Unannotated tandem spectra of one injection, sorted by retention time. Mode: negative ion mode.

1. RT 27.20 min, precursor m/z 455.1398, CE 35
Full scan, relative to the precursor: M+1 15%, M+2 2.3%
340.3061 89
341.2683 21
356.2530 25
364.0724 28
370.0968 66
409.1334 21
410.1308 252
411.4910 125
412.2452 999

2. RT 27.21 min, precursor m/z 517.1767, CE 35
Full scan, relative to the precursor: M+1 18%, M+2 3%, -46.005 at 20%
400.9484 35
471.3550 999
473.1760 26
499.2133 26

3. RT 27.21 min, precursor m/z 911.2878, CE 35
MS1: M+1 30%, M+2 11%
316.8437 130
369.2333 999
411.1664 142
545.4839 455
617.1746 194
763.1826 156
765.5620 349
809.4108 115
823.3309 264
867.1972 893
879.7492 495
884.4099 229
893.6978 308

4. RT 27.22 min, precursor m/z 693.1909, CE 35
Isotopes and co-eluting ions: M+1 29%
237.2113 36
291.1095 182
341.2843 194
350.9884 260
353.3693 102
397.4042 57
403.0549 194
413.1557 219
421.0730 425
479.0156 72
501.0226 149
545.0691 107
575.0730 148
576.4216 81
597.1959 80
601.3400 143
607.2991 427
627.3447 140
631.2893 58
649.3115 899
653.2565 449
659.5130 55
675.1722 999

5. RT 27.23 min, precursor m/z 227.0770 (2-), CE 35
181.0347 999
209.0279 21

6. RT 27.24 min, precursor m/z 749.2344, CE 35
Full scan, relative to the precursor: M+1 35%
242.9846 184
276.9976 161
293.3049 192
369.2613 342
374.1725 129
454.8112 999
483.2554 215
509.3395 203
581.8873 128
601.4137 277
604.4509 204
609.0959 206
625.3290 632
629.2936 117
642.7178 243
663.4084 163
685.5056 195
689.2679 135
700.7253 155
704.9860 422
713.3288 245
715.3126 110
719.2617 301
721.5067 402
727.4135 243
730.2411 286
731.4142 214
734.0400 173

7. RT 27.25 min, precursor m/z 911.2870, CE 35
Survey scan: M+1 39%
411.4814 545
454.9168 74
661.2715 363
675.6314 407
781.5622 544
811.3029 459
813.2020 278
833.0989 127
852.4133 927
867.3652 414
888.3582 999
893.3172 153

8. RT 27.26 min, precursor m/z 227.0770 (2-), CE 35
181.0845 999

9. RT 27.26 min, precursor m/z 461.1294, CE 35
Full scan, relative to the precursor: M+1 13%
160.9875 22
285.1156 130
417.2395 999
443.2475 215

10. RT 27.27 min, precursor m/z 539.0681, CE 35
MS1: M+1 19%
255.1256 26
257.1228 53
275.0842 56
330.3375 36
341.0547 63
357.1701 22
393.1708 51
398.9832 39
409.2106 23
411.2826 259
417.2521 32
427.1299 81
437.2375 90
443.2076 113
453.4635 28
455.2354 449
459.0646 99
463.0418 79
469.1696 21
473.2834 209
477.2018 203
487.2123 316
493.0032 111
495.2105 24
503.1479 34
505.2534 232
520.1837 53
521.2183 999

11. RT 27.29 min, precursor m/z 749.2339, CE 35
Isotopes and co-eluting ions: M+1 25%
292.9731 119
367.0565 129
403.1516 279
411.4550 468
427.3926 740
454.7464 447
528.7530 524
537.5569 146
563.1856 999
587.4565 157
601.0676 158
604.8200 365
625.0861 747
630.1298 316
630.9857 140
649.0808 103
655.6120 187
661.3799 146
675.1670 207
704.2518 191
705.2723 242
713.4048 188
721.2313 243
731.4680 976
732.4492 195

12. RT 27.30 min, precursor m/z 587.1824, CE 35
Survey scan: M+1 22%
183.1197 94
248.9453 184
271.0133 85
316.1840 102
345.0659 138
355.2758 268
366.2692 250
369.1937 265
411.2938 185
424.9442 87
429.1997 112
453.3881 143
467.4288 136
471.2228 565
479.4099 144
496.9879 85
501.2245 134
513.4691 105
515.0911 284
539.5397 130
541.1599 189
543.2784 336
551.3123 252
554.9771 115
557.0286 320
565.4158 190
569.2548 999
570.3012 92

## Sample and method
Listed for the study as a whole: Petroselinum crispum, blank sample
Mass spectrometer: LTQ-FT (Thermo Fisher Scientific)
This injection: tissue: root; cultivar: Paramount; organism: Petroselinum crispum; treatment: cultivation shelf grown, 15N labeled
Study: LC-MS analysis of parsley
